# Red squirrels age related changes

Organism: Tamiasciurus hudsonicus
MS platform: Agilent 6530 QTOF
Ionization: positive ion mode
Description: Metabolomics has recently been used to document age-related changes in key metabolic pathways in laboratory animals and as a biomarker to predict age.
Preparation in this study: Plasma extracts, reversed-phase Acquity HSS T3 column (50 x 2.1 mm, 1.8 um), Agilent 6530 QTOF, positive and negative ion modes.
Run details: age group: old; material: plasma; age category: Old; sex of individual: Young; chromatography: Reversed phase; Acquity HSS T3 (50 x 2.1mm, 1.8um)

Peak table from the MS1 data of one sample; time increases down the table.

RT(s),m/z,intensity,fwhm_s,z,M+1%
1379,781.538,4.3e3,7,-,-
1379,669.449,4.3e3,6,1,48
1379,959.964,4.0e3,11,-,-
1379,465.367,3.5e3,3,-,-
1379,937.724,3.4e3,5,-,-
1379,558.410,3.1e3,3,-,-
1379,894.681,3.0e3,4,-,-
1379,555.399,2.9e3,3,-,-
1379,848.550,2.9e3,3,-,-
1379,726.476,2.7e3,4,-,-
1379,758.542,2.5e3,9,-,-
1379,436.806,6.0e3,3,-,-
1379,295.678,4.8e3,3,-,-
1379,181.622,4.1e3,6,-,-
1379,437.314,3.8e3,4,-,-
1379,727.470,3.8e3,7,-,-
1379,892.545,2.6e3,5,-,-
1380,57.070,3.6e3,6,-,-
1380,591.460,5.1e3,7,-,-
1380,389.200,4.3e3,4,-,-
1381,243.211,8.3e3,3,-,-
1381,601.513,6.5e3,6,1,47
1381,565.405,5.8e3,6,-,-
1381,349.273,5.6e3,5,-,-
1381,350.249,4.0e3,2,-,-
1381,71.086,3.0e3,6,-,-
1381,181.121,2.9e3,2,-,-
1381,312.221,9.1e3,2,-,-
1382,816.574,2.8e3,4,-,-
1382,578.420,6.9e3,4,-,-
1382,511.359,4.0e3,6,-,-
1383,309.212,1.1e4,5,-,-
1383,786.537,9.9e3,6,1,47
1383,350.239,7.9e3,3,-,-
1383,423.307,6.9e3,3,-,-
1383,620.483,5.6e3,3,-,-
1383,175.623,3.3e3,2,-,-
1383,641.429,3.1e3,7,-,-
1383,818.559,3.0e3,5,-,-
1383,604.455,3.0e3,4,-,-
1383,370.207,3.0e3,4,-,-
1383,650.430,2.9e3,3,-,-
1383,648.450,2.5e3,4,-,-
1384,790.558,1.4e4,5,1,47
1384,808.516,1.0e4,4,1,47
1384,423.312,7.9e3,4,-,-
1384,449.356,5.0e3,5,-,-
1384,562.377,4.8e3,4,-,-
1384,647.436,4.6e3,6,-,-
1384,606.404,4.2e3,4,-,-
1384,629.459,4.2e3,3,-,-
1384,369.203,3.2e3,4,-,-
1384,431.348,3.0e3,6,-,-
1384,606.897,2.6e3,3,-,-
1384,453.335,1.2e4,12,-,-
1384,791.558,6.0e3,6,1,43
1384,655.493,5.9e3,4,-,-
1384,584.385,5.2e3,3,2,52
1384,309.274,5.2e3,4,-,-
1384,489.386,4.0e3,2,-,-
1384,862.572,3.3e3,6,-,-
1384,876.784,3.2e3,6,-,-
1384,618.477,3.0e3,3,-,-
1384,659.429,2.9e3,8,-,-
1384,599.459,2.7e3,7,-,-
1384,415.258,2.5e3,4,-,-
1385,353.243,1.3e4,2,-,-
1385,390.222,9.9e3,3,-,-
1385,174.117,7.8e3,3,2,30
1385,363.201,7.6e3,4,-,-
1385,540.360,6.1e3,3,2,55
1385,595.436,4.3e3,9,-,-
1385,860.568,4.1e3,6,-,-
1385,194.630,3.8e3,3,-,-
1385,562.872,3.8e3,3,-,-
1385,405.331,3.6e3,6,-,-
1385,378.218,2.9e3,4,-,-
1385,331.256,2.6e3,3,-,-
1385,538.379,2.5e3,3,-,-
1385,520.343,2.5e3,13,-,-
1385,367.198,1.4e4,4,-,-
1385,693.460,1.1e4,4,1,48
1385,394.227,8.2e3,4,1,42
1385,518.342,7.1e3,4,2,50
1385,882.745,6.5e3,8,-,-
1385,335.229,5.2e3,5,-,-
1385,487.372,4.6e3,4,-,-
1385,695.468,3.9e3,4,1,49
1385,665.465,3.3e3,5,-,-
1385,269.247,3.1e3,3,-,-
1385,491.376,2.8e3,4,-,-
1385,458.218,2.6e3,4,-,-
1385,287.236,2.5e3,3,-,-
1385,928.742,2.5e3,6,-,-
1386,496.336,8.7e3,3,2,45
1386,474.321,5.2e3,3,2,58
1386,447.367,2.6e3,3,-,-
1386,452.306,4.9e3,3,-,-
1386,837.576,4.5e3,2,-,-
1386,666.618,4.4e3,19,1,58
1386,872.756,2.8e3,5,-,-
1387,874.784,1.6e4,8,1,68
1387,749.537,5.7e3,4,-,-
1387,601.502,4.8e3,2,-,-
1387,793.561,4.4e3,4,-,-
1387,937.737,4.2e3,9,1,70
1387,439.323,3.6e3,3,-,-
1387,896.743,3.0e3,12,1,67
1387,167.069,2.7e3,9,-,-
1387,705.511,5.7e3,4,1,50
1387,645.443,5.3e3,3,-,-
1387,139.983,3.1e3,11,-,-
1387,895.713,3.1e3,16,-,-
1387,687.539,2.5e3,8,-,-
1388,617.463,1.0e4,3,1,38
1388,191.109,7.9e3,3,-,-
1388,661.484,7.2e3,3,1,45
1388,816.568,7.1e3,9,1,43
1388,518.232,3.9e3,2,-,-
1388,311.236,2.7e3,3,-,-
1388,324.326,2.7e3,3,-,-
1388,425.268,1.3e4,3,-,-
1388,436.344,1.3e4,3,1,38
1388,573.437,8.5e3,3,1,36
1388,74.097,7.9e3,3,-,-
1388,149.022,5.3e3,3,-,-
1388,493.210,4.9e3,3,-,-
1388,464.373,4.8e3,3,-,-
1388,113.133,2.9e3,3,-,-
1388,353.294,2.8e3,4,-,-
1388,422.323,2.5e3,3,-,-
1389,529.407,9.3e3,3,1,30
1389,485.380,9.1e3,2,-,-
1389,786.554,9.0e3,3,-,-
1389,566.419,6.4e3,4,1,43
1389,799.567,3.3e3,6,-,-
1389,441.355,9.8e3,3,1,25
1389,57.071,6.1e3,4,-,-
1389,273.221,3.1e3,4,-,-
1390,455.271,1.2e4,3,1,28
1390,814.559,1.2e4,10,1,63
1390,225.649,1.1e4,3,2,27
1390,402.358,1.1e4,4,1,34
1390,129.054,1.0e4,3,-,-
1390,498.266,1.0e4,4,1,37
1390,390.290,8.7e3,2,-,-
1390,71.086,8.2e3,4,-,-
1390,409.274,7.7e3,3,-,-
1390,147.066,6.6e3,3,-,-
1390,241.181,6.5e3,3,-,-
1390,388.342,6.0e3,4,-,-
1390,823.639,4.6e3,4,1,57
1390,246.162,4.4e3,3,-,-
1390,338.166,4.2e3,4,-,-
1390,512.248,3.6e3,3,-,-
1390,471.243,3.6e3,3,-,-
1390,297.138,3.2e3,2,-,-
1390,111.043,2.6e3,3,-,-
1390,364.263,1.4e4,3,2,44
1390,377.324,6.1e3,4,-,-
1390,356.139,3.0e3,3,-,-
1390,475.317,2.9e3,3,-,-
1390,269.229,2.6e3,2,-,-
1391,336.293,1.3e4,3,1,29
1391,659.441,3.5e3,7,1,44
1391,775.555,2.9e3,4,-,-
1391,863.690,2.8e3,4,-,-
1391,712.696,2.7e3,4,1,63
1392,326.237,7.6e3,2,2,34
1392,401.343,3.6e3,4,-,-
1392,731.528,3.5e3,3,1,55
1392,496.360,3.5e3,3,-,-
1392,538.410,3.4e3,4,-,-
1392,413.748,3.4e3,3,-,-
1392,643.475,5.3e3,3,1,52
1392,580.431,5.0e3,3,-,-
1392,525.380,2.9e3,10,-,-
1392,592.438,2.9e3,3,-,-
1393,601.515,7.7e3,8,1,47
1393,245.226,6.7e3,3,-,-
1393,367.335,6.4e3,3,-,-
1393,860.598,5.0e3,2,-,-
1393,786.581,3.7e3,4,1,58
1393,185.150,3.2e3,3,-,-
1393,385.334,2.8e3,5,-,-
1393,463.358,2.7e3,6,-,-
1393,483.361,2.6e3,4,-,-
1393,169.107,2.6e3,3,-,-
1393,555.423,6.5e3,3,1,51
1393,511.396,6.4e3,3,1,50
1394,467.370,7.7e3,4,-,-
1394,309.244,7.0e3,3,2,48
1394,649.457,2.9e3,6,-,-
1394,737.516,2.6e3,5,-,-
1394,613.444,1.4e4,3,1,43
1394,812.545,1.1e4,4,-,-
1394,597.448,9.4e3,5,1,41
1394,380.228,8.6e3,4,-,-
1394,467.207,7.8e3,3,-,-
1394,617.475,7.4e3,4,1,51
1394,439.279,7.2e3,3,1,35
1394,856.571,6.3e3,7,1,55
1394,501.362,4.5e3,4,-,-
1394,878.547,4.3e3,2,-,-
1394,629.469,3.9e3,3,-,-
1394,411.245,3.8e3,5,-,-
1394,448.271,3.3e3,2,-,-
1394,595.442,3.2e3,6,-,-
1394,855.732,3.0e3,5,1,68
1394,835.558,2.9e3,3,-,-
1394,391.215,2.9e3,4,-,-
1394,686.456,2.6e3,4,-,-
1394,791.557,2.6e3,7,-,-
1394,616.457,2.6e3,8,-,-
1394,621.440,2.6e3,3,-,-
1395,427.275,1.3e4,5,1,29
1395,822.559,1.1e4,3,1,48
1395,182.630,9.8e3,5,-,-
1395,862.560,9.4e3,3,1,51
1395,444.255,7.7e3,4,-,-
1395,369.234,7.5e3,4,-,-
1395,366.228,6.9e3,5,-,-
1395,611.434,6.5e3,4,1,42
1395,434.214,6.3e3,3,-,-
1395,820.553,6.1e3,3,1,49
1395,329.243,5.8e3,4,-,-
1395,863.705,5.2e3,4,1,79
1395,682.524,4.7e3,3,-,-
1395,398.249,4.1e3,4,-,-
1395,546.364,4.0e3,3,-,-
1395,846.563,3.8e3,2,-,-
1395,932.709,3.7e3,6,1,80
1395,929.743,3.4e3,6,1,62
1395,669.474,3.2e3,9,1,46
1395,691.498,3.0e3,2,-,-
1395,780.543,3.0e3,4,1,72
1395,390.333,3.0e3,2,-,-
1395,725.515,2.9e3,3,1,55
1395,381.220,2.9e3,6,-,-
1395,924.720,2.9e3,6,1,83
1395,367.227,2.8e3,2,-,-
1395,844.554,2.7e3,2,-,-
1395,412.241,2.7e3,3,-,-
1395,567.414,2.7e3,4,-,-
1395,573.447,2.6e3,7,-,-
1395,971.807,2.5e3,3,1,79
1395,792.519,1.3e4,3,1,49
1395,853.724,7.0e3,11,-,-
1395,794.534,5.9e3,5,1,52
1395,647.459,2.8e3,5,1,51
1395,693.498,2.6e3,7,1,56
1395,627.460,2.5e3,3,-,-
1396,687.552,8.2e3,11,1,49
1396,876.776,2.7e3,4,-,-
1396,774.565,1.6e4,3,1,44
1396,770.536,7.8e3,3,-,-
1396,772.552,4.8e3,3,-,-
1396,167.067,2.9e3,21,-,-
1396,756.548,2.6e3,5,-,-
1397,457.330,5.7e3,3,1,40
1397,435.343,3.4e3,4,-,-
1397,678.532,6.7e3,3,-,-
1397,431.351,3.7e3,17,-,-
1398,777.597,5.3e3,3,-,-
1398,383.400,1.2e4,4,1,28
1398,209.161,8.4e3,4,2,26
1398,440.268,8.1e3,4,-,-
1398,357.315,7.8e3,3,-,-
1398,344.351,5.9e3,3,-,-
1398,759.626,5.6e3,3,1,70
1398,724.593,5.6e3,4,-,-
1398,681.682,5.1e3,3,1,51
1398,511.299,4.3e3,4,-,-
1398,725.587,4.1e3,2,-,-
1398,802.619,3.9e3,3,1,70
1398,438.268,3.7e3,4,-,-
1398,376.299,3.4e3,4,-,-
1398,767.572,3.2e3,2,1,63
1398,790.661,3.0e3,3,-,-
1398,418.285,2.9e3,4,-,-
1398,538.392,2.8e3,4,-,-
1398,779.603,2.8e3,2,-,-
1398,412.267,2.5e3,4,-,-
1399,465.296,4.0e3,2,-,-
1399,686.575,3.3e3,2,-,-
1399,420.286,2.5e3,3,-,-
1399,349.243,8.1e3,3,1,27
1399,704.551,6.1e3,4,1,54
1399,602.420,4.5e3,4,-,-
1399,392.246,3.2e3,4,-,-
1399,647.471,2.8e3,4,-,-
1399,451.339,2.8e3,3,-,-
1399,409.327,2.7e3,7,-,-
1400,408.244,8.5e3,3,-,-
1400,407.311,3.8e3,3,-,-
1400,410.237,3.7e3,4,-,-
1400,409.240,2.9e3,3,-,-
1400,818.586,1.2e4,7,1,51
1400,814.560,1.0e4,7,-,-
1400,401.342,8.0e3,3,1,33
1400,553.408,5.9e3,4,1,35
1400,815.574,5.4e3,11,-,-
1401,428.771,2.7e3,6,-,-
1401,345.279,9.1e3,3,-,-
1401,863.712,4.1e3,6,-,-
1401,896.760,3.9e3,4,1,82
1401,144.065,3.3e3,5,-,-
1402,284.295,5.9e3,3,-,-
1402,794.534,5.3e3,8,-,-
1402,872.766,2.9e3,5,1,71
1402,628.438,2.7e3,3,1,55
1402,180.117,8.7e3,4,2,31
1402,606.452,8.4e3,4,1,43
1402,838.557,8.2e3,7,1,53
1402,770.535,7.0e3,3,1,50
1402,427.764,5.2e3,7,2,59
1402,619.299,3.2e3,4,-,-
1402,667.459,2.8e3,8,1,53
1403,798.565,9.0e3,20,-,-
1403,421.318,3.1e3,7,-,-
1403,664.439,3.0e3,3,2,48
1403,437.269,2.7e3,8,-,-
1403,289.252,2.7e3,4,-,-
1403,620.410,4.6e3,3,2,87
1403,642.425,4.2e3,4,2,56
1403,420.775,2.9e3,4,-,-
1403,337.167,2.9e3,6,-,-
1403,826.594,2.9e3,7,1,50
1404,603.390,1.5e4,3,1,39
1404,155.112,7.7e3,3,2,17
1404,290.238,5.7e3,2,-,-
1404,405.369,4.5e3,3,1,34
1404,581.411,4.4e3,3,-,-
1404,293.243,4.2e3,3,-,-
1404,598.899,3.7e3,3,-,-
1404,271.263,6.0e3,2,-,-
1404,576.390,5.6e3,4,2,73
1404,370.356,5.4e3,24,-,-
1404,196.136,4.7e3,3,-,-
1404,812.561,3.3e3,4,1,46
1404,789.607,3.1e3,4,1,48
1405,405.752,2.9e3,7,2,66
1405,573.903,2.7e3,3,-,-
1405,554.377,7.3e3,4,2,55
1405,551.892,2.8e3,3,2,74
1405,146.958,2.5e3,32,-,-
1406,532.361,8.7e3,3,2,51
1406,719.564,3.4e3,4,1,47
1406,579.425,3.4e3,5,-,-
1406,529.877,3.1e3,3,2,73
1406,619.300,2.5e3,9,-,-
1406,510.346,7.2e3,3,2,63
1406,465.376,5.1e3,7,-,-
1406,507.867,3.2e3,3,2,64
1406,669.476,2.5e3,6,1,44
1407,842.593,6.5e3,13,1,63
1407,488.334,6.2e3,3,2,64
1407,74.097,5.0e3,17,-,-
1407,126.986,4.8e3,58,-,-
1407,615.458,3.0e3,4,1,43
1407,492.406,2.9e3,8,-,-
1407,864.576,2.9e3,12,-,-
1407,859.608,1.2e4,7,1,57
1407,450.357,3.0e3,8,-,-
1407,836.551,2.8e3,5,1,51
1408,464.374,1.3e4,6,-,-
1408,444.305,5.1e3,4,2,45
1408,98.962,4.5e3,45,-,-
1408,653.476,3.9e3,8,1,53
1408,113.976,3.9e3,45,-,-
1408,865.621,3.7e3,3,-,-
1408,521.243,3.1e3,6,-,-
1408,546.266,2.9e3,6,-,-
1408,873.768,2.8e3,7,-,-
1408,821.585,3.6e3,4,-,-
1408,571.402,2.9e3,4,-,-
1409,661.530,4.8e3,4,1,47
1409,777.573,3.8e3,5,1,47
1409,577.470,2.5e3,3,-,-
1409,97.969,3.2e3,59,-,-
1410,733.546,4.4e3,5,1,53
1410,319.258,3.7e3,4,-,-
1410,691.540,3.3e3,3,1,48
1410,352.356,2.5e3,3,-,-
1410,168.116,1.4e4,3,-,-
1410,594.451,1.1e4,4,1,37
1410,188.630,1.1e4,3,2,31
1410,316.253,3.3e3,2,-,-
1410,616.441,2.5e3,5,-,-
1411,689.525,4.4e3,3,-,-
1411,645.490,4.4e3,2,1,38
1411,493.360,3.4e3,3,-,-
1411,667.620,2.8e3,26,-,-
1412,741.555,5.7e3,4,1,54
1413,142.990,8.4e3,44,-,-
1413,513.415,5.0e3,3,1,30
1413,557.442,4.8e3,4,1,39
1413,818.592,4.5e3,5,1,43
1413,129.978,3.3e3,44,-,-
1413,742.554,3.1e3,5,-,-
